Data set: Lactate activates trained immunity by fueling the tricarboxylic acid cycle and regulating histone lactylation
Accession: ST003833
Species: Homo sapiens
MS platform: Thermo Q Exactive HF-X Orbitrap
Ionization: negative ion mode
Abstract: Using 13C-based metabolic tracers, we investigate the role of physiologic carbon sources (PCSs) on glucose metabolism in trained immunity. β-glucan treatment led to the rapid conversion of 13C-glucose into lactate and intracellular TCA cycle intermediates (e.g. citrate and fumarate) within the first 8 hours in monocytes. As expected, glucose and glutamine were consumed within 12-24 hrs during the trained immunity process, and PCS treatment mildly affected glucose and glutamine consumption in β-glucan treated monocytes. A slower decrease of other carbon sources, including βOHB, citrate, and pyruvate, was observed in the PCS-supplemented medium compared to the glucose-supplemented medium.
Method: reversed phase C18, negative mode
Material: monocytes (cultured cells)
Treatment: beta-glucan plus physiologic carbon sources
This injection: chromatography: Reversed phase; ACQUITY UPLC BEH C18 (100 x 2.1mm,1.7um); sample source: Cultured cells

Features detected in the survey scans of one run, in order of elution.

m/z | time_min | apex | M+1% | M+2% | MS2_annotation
393.278 | 10.71 | 3.0e5 | 24 | 33 |
490.331 | 10.74 | 3.3e5 | - | - |
370.279 | 10.74 | 2.5e5 | 20 | - |
407.296 | 10.76 | 4.8e5 | 28 | - |
582.379 | 10.76 | 4.0e5 | 33 | - | LPC 19:0, C27H56NO7P [M+HCOO]-
333.280 | 10.79 | 4.7e6 | 24 | 2 |
383.296 | 10.81 | 4.9e5 | 28 | - |
769.508 | 10.82 | 4.1e6 | 44 | 11 | PG 36:4, C42H75O10P [M-H]-
432.316 | 10.82 | 5.4e5 | 24 | - |
463.289 | 10.82 | 2.1e5 | 34 | - |
283.264 | 10.85 | 8.0e7 | 19 | 2 |
885.555 | 10.85 | 2.0e7 | 48 | 13 | PI 38:4, C47H83O13P [M-H]-
403.307 | 10.85 | 1.1e7 | 23 | 3 |
393.279 | 10.85 | 2.7e6 | 19 | 27 |
96.960 | 10.85 | 1.5e6 | - | - |
641.575 | 10.85 | 1.5e6 | 40 | - |
329.270 | 10.85 | 1.3e6 | 18 | - |
485.250 | 10.85 | 1.1e6 | 54 | - |
738.511 | 10.85 | 9.5e5 | 44 | 11 | PE 36:4, C41H74NO8P [M-H]-
725.516 | 10.85 | 8.4e5 | 43 | - | C41H74O8P-
775.554 | 10.85 | 8.2e5 | 48 | 13 | PG 36:1, C42H81O10P [M-H]-
70.817 | 10.85 | 8.1e5 | - | - |
821.538 | 10.85 | 7.4e5 | 56 | 17 | PG 40:6, C46H79O10P [M-H]-
110.976 | 10.85 | 7.2e5 | - | - |
98.397 | 10.85 | 6.8e5 | - | - |
727.532 | 10.85 | 6.7e5 | 44 | 11 |
971.511 | 10.85 | 6.0e5 | 60 | 16 |
834.533 | 10.85 | 4.5e5 | 55 | 14 | PS 40:6, C46H78NO10P [M-H]-
750.550 | 10.85 | 3.8e5 | 54 | 14 |
480.310 | 10.85 | 3.4e5 | 26 | - |
760.534 | 10.85 | 3.1e5 | 46 | - |
478.331 | 10.85 | 2.6e5 | - | - |
70.818 | 10.85 | 2.6e5 | - | - |
836.514 | 10.85 | 2.4e5 | 35 | 30 |
98.509 | 10.85 | 2.3e5 | - | - |
122.907 | 10.85 | 2.3e5 | - | - |
311.169 | 10.85 | 2.1e5 | 16 | - |
325.185 | 10.85 | 2.1e5 | 26 | - |
804.580 | 10.88 | 4.9e5 | 56 | 14 |
785.502 | 10.88 | 3.7e5 | 43 | - |
773.539 | 10.88 | 3.2e5 | 76 | - | PG 36:2, C42H79O10P [M-H]-
112.986 | 10.88 | 2.9e5 | - | - |
279.233 | 10.91 | 1.3e6 | - | - |
359.296 | 10.94 | 2.7e6 | 24 | 3 |
923.510 | 10.94 | 1.0e6 | 50 | - | C45H81O15P2-
461.250 | 10.94 | 2.0e5 | 41 | - |
309.280 | 10.95 | 2.4e7 | 22 | 2 |
355.286 | 10.95 | 2.9e5 | 25 | - |
77.321 | 10.95 | 2.3e5 | - | - |
971.511 | 10.98 | 5.4e5 | 55 | 16 |
77.322 | 10.98 | 2.5e5 | - | - |
788.529 | 11.01 | 8.2e5 | 49 | - | PE 40:7, C45H76NO8P [M-H]-
826.565 | 11.05 | 8.5e5 | 49 | 14 |
923.511 | 11.09 | 2.4e6 | 45 | 12 | C45H81O15P2-
461.250 | 11.09 | 7.1e5 | 49 | - |
297.280 | 11.10 | 2.3e5 | 23 | - |
971.512 | 11.13 | 2.9e5 | 52 | 16 |
335.296 | 11.17 | 1.1e6 | 24 | 3 |
790.545 | 11.19 | 1.3e6 | 47 | 12 | PE 40:6, C45H78NO8P [M-H]-
385.312 | 11.21 | 3.0e5 | 25 | - |
297.280 | 11.22 | 1.0e6 | 18 | 2 |
923.511 | 11.26 | 2.3e6 | 46 | 13 | C45H81O15P2-
465.305 | 11.26 | 1.2e6 | 26 | 4 |
461.250 | 11.26 | 6.6e5 | 50 | - |
112.052 | 11.27 | 3.6e5 | - | - |
878.598 | 11.30 | 1.7e6 | 50 | 15 | PC 40:6, C48H84NO8P [M+HCOO]-
323.296 | 11.34 | 6.3e5 | 22 | 2 |
492.347 | 11.34 | 6.0e5 | 23 | 3 | C25H51NO6P-
89.025 | 11.34 | 4.0e5 | - | - |
802.565 | 11.40 | 6.0e5 | 47 | 13 |
764.529 | 11.50 | 3.4e5 | 44 | - | PE 38:5, C43H76NO8P [M-H]-
820.518 | 11.50 | 2.5e5 | 46 | - |
773.539 | 11.52 | 7.5e5 | 41 | 11 | PG 36:2, C42H79O10P [M-H]-
771.503 | 11.52 | 4.3e5 | 46 | 11 |
110.976 | 11.52 | 2.8e5 | - | - |
925.526 | 11.56 | 6.6e5 | 48 | 15 | C45H83O15P2-
460.347 | 11.56 | 2.2e5 | - | - |
112.986 | 11.65 | 3.5e5 | - | - | C2F3O2-
311.296 | 11.67 | 2.1e6 | 22 | 2 |
852.583 | 11.67 | 3.0e5 | 49 | - | PC 38:5, C46H82NO8P [M+HCOO]-
766.545 | 11.71 | 5.5e5 | 46 | - |
883.540 | 11.75 | 2.4e5 | 52 | 16 | PI 38:5, C47H81O13P [M-H]-
279.233 | 11.78 | 6.7e5 | - | - |
925.526 | 11.79 | 2.5e5 | 52 | 14 | C45H83O15P2-
337.312 | 11.82 | 5.6e6 | 24 | 3 |
745.506 | 11.82 | 9.5e5 | - | - | PG 34:2, C40H75O10P [M-H]-
112.052 | 11.84 | 3.3e5 | - | - |
279.233 | 11.94 | 5.8e5 | - | - |
604.463 | 11.94 | 4.3e5 | 35 | 6 | C33H66NO6S-
746.517 | 11.97 | 1.7e6 | 46 | 11 |
854.598 | 11.97 | 9.6e5 | 46 | 14 | PC 38:4, C46H84NO8P [M+HCOO]-
89.025 | 12.03 | 4.4e5 | - | - |
112.052 | 12.03 | 3.4e5 | - | - |
865.509 | 12.04 | 2.9e5 | 54 | 16 |
834.570 | 12.06 | 3.9e5 | 51 | - |
363.328 | 12.10 | 5.5e5 | 23 | 3 |
786.514 | 12.16 | 7.1e5 | 47 | 12 | PE 40:8, C45H74NO8P [M-H]-
865.509 | 12.18 | 4.5e5 | 53 | 15 |
112.052 | 12.22 | 3.2e5 | - | - |
325.312 | 12.22 | 2.2e5 | 20 | - |
923.511 | 12.23 | 1.6e6 | 45 | 14 |
817.507 | 12.23 | 3.9e5 | 46 | 14 | PG 40:8, C46H75O10P [M-H]-
461.250 | 12.23 | 2.7e5 | 45 | - |
874.567 | 12.28 | 1.2e6 | 51 | 16 |
89.025 | 12.29 | 4.0e5 | - | - |
112.052 | 12.29 | 3.3e5 | - | - |
112.986 | 12.29 | 3.1e5 | - | - |
865.509 | 12.36 | 2.2e5 | 57 | 16 |
822.534 | 12.36 | 2.2e5 | 48 | 12 | C45H77NO10P-
112.986 | 12.37 | 3.4e5 | 3 | 1 |
351.328 | 12.38 | 8.3e5 | 22 | 3 |
279.233 | 12.38 | 5.1e5 | - | - |
817.507 | 12.43 | 3.8e5 | 51 | 15 | PG 40:8, C46H75O10P [M-H]-
762.514 | 12.43 | 2.2e5 | 46 | - | PE 38:6, C43H74NO8P [M-H]-
830.596 | 12.46 | 3.8e5 | 48 | 13 | PC 36:2, C44H84NO8P [M+HCOO]-
769.508 | 12.46 | 3.6e5 | 45 | 12 |
722.517 | 12.48 | 2.3e5 | 44 | 10 | C41H74NO7P [M-H]-
772.535 | 12.57 | 9.9e5 | 45 | 12 | C45H76NO7P [M-H]-
850.567 | 12.63 | 3.7e5 | 50 | - | PC 38:6, C46H80NO8P [M+HCOO]-
817.507 | 12.63 | 2.2e5 | 54 | 13 | PG 40:8, C46H75O10P [M-H]-
769.508 | 12.70 | 3.7e5 | 47 | 13 | PG 36:4, C42H75O10P [M-H]-
112.986 | 12.71 | 3.3e5 | - | - | C2F3O2-
89.025 | 12.74 | 3.3e5 | - | - |
112.986 | 12.77 | 3.7e5 | - | - |
747.501 | 12.79 | 8.0e5 | 43 | 11 |
281.249 | 12.79 | 4.4e5 | - | - |
279.233 | 12.79 | 4.1e5 | - | - |
112.986 | 12.82 | 4.0e5 | - | - | C2F3O2-
89.025 | 12.83 | 4.6e5 | - | - |
96.960 | 12.85 | 5.2e5 | - | - |
96.960 | 12.87 | 6.6e5 | - | - |
191.020 | 12.87 | 2.2e5 | 6 | - | Citric acid, C6H8O7 [M-H]-
112.986 | 12.92 | 3.8e5 | - | - | C2F3O2-
234.873 | 13.00 | 3.3e5 | - | - |
242.873 | 13.00 | 2.2e5 | - | - |
240.871 | 13.01 | 5.5e5 | - | - |
238.871 | 13.01 | 3.7e5 | - | - |
237.872 | 13.01 | 3.7e5 | - | - |
89.025 | 13.20 | 4.1e5 | - | - |
89.025 | 13.28 | 3.4e5 | - | - |
89.025 | 13.40 | 3.3e5 | - | - |
89.025 | 13.51 | 3.5e5 | - | - |
172.958 | 13.57 | 6.1e5 | - | - |
89.025 | 13.58 | 3.4e5 | - | - |
89.025 | 13.80 | 3.6e5 | - | - |
89.025 | 13.86 | 3.6e5 | - | - |
89.025 | 13.93 | 3.5e5 | - | - |
89.025 | 13.96 | 3.5e5 | - | - |
89.025 | 13.97 | 3.1e5 | - | - |
172.958 | 14.02 | 5.3e5 | - | - |
89.025 | 14.08 | 3.8e5 | - | - |
172.958 | 14.20 | 4.8e5 | - | - |
89.025 | 14.25 | 3.2e5 | - | - |
89.025 | 14.27 | 3.5e5 | - | - |
172.958 | 14.31 | 4.9e5 | - | - |
89.025 | 14.39 | 3.4e5 | - | - |
89.025 | 14.41 | 3.6e5 | - | - |
89.025 | 14.54 | 3.7e5 | - | - |
89.025 | 14.64 | 4.3e5 | - | - |
89.025 | 14.70 | 3.6e5 | - | - |
89.025 | 14.79 | 3.4e5 | - | - |
172.958 | 14.87 | 4.3e5 | - | - |
89.025 | 14.91 | 3.3e5 | - | - |
89.025 | 14.93 | 3.7e5 | - | - |
